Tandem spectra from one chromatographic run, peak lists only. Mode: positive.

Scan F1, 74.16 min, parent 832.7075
strong (>30%): 184.035
medium (5-30%): 184.981 186.145 281.000 355.085 815.056
weak (<5%): 372.327 567.693 594.639 635.567 714.908 720.713 768.527 807.016

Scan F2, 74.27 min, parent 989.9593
strong (>30%): 604.766 688.727 690.647 716.660 932.025 971.615 972.778
medium (5-30%): 603.636 662.781 707.575 719.089 858.840 929.767 955.187

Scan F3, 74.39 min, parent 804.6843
strong (>30%): 183.982
medium (5-30%): 786.694
weak (<5%): 184.957 566.576 591.461 787.676

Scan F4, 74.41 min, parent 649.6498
strong (>30%): 649.648
medium (5-30%): 281.330 319.301 569.334 589.546 593.598 631.569 632.329
weak (<5%): 393.461 427.502 442.344 561.520 591.488 605.492

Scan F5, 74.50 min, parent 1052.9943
strong (>30%): 478.495 771.099 971.141 978.922 983.149 992.428 993.095 1011.199 1017.729 1018.902 1023.093 1034.909 1035.623 1044.287

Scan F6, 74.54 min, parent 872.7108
strong (>30%): 184.006
medium (5-30%): 813.754 814.822 837.966 854.462 855.558
weak (<5%): 575.599 577.599 599.542 601.784 608.682 766.562 840.703 845.001

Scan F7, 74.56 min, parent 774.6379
strong (>30%): 184.054
medium (5-30%): 756.640
weak (<5%): 499.513 714.479 738.944 739.811 757.833

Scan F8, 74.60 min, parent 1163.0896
strong (>30%): 889.862 1070.236 1103.139 1104.901 1120.161 1124.245 1131.977 1134.311 1143.495 1145.226
medium (5-30%): 628.612 713.871 792.728 1006.891

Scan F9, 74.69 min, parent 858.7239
strong (>30%): 183.961 841.638
medium (5-30%): 184.913 186.084 717.754 746.794 798.904 800.918 812.950 823.982 840.736
weak (<5%): 410.451 659.481 702.788

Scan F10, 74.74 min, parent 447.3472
strong (>30%): 141.067 289.112
medium (5-30%): 99.078 307.234
weak (<5%): 149.082 387.273 389.235 429.377

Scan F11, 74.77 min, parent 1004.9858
strong (>30%): 986.406 987.985
medium (5-30%): 330.132 576.549 633.473 650.816 671.402 704.745 705.735 733.658 893.043 945.572 947.974 968.648

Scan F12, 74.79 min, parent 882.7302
strong (>30%): 183.983
medium (5-30%): 185.090 599.450 616.479 626.724 727.953 752.464 794.554 798.381 822.786 864.054 864.976
weak (<5%): 770.644 859.538

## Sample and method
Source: Homo sapiens
Acquired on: LTQ Orbitrap Velos
Preparation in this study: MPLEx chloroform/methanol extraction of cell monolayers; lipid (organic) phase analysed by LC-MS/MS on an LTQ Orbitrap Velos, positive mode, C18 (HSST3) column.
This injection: strain: Calu-3; extract: MPLEx chloroform/methanol, organic phase (lipids); method: lipidomics LC-MS/MS, positive mode, C18 column, LTQ Orbitrap Velos; material: cultured lung cells, lipid extract; treatment: mock infection; time: 7 h
Project: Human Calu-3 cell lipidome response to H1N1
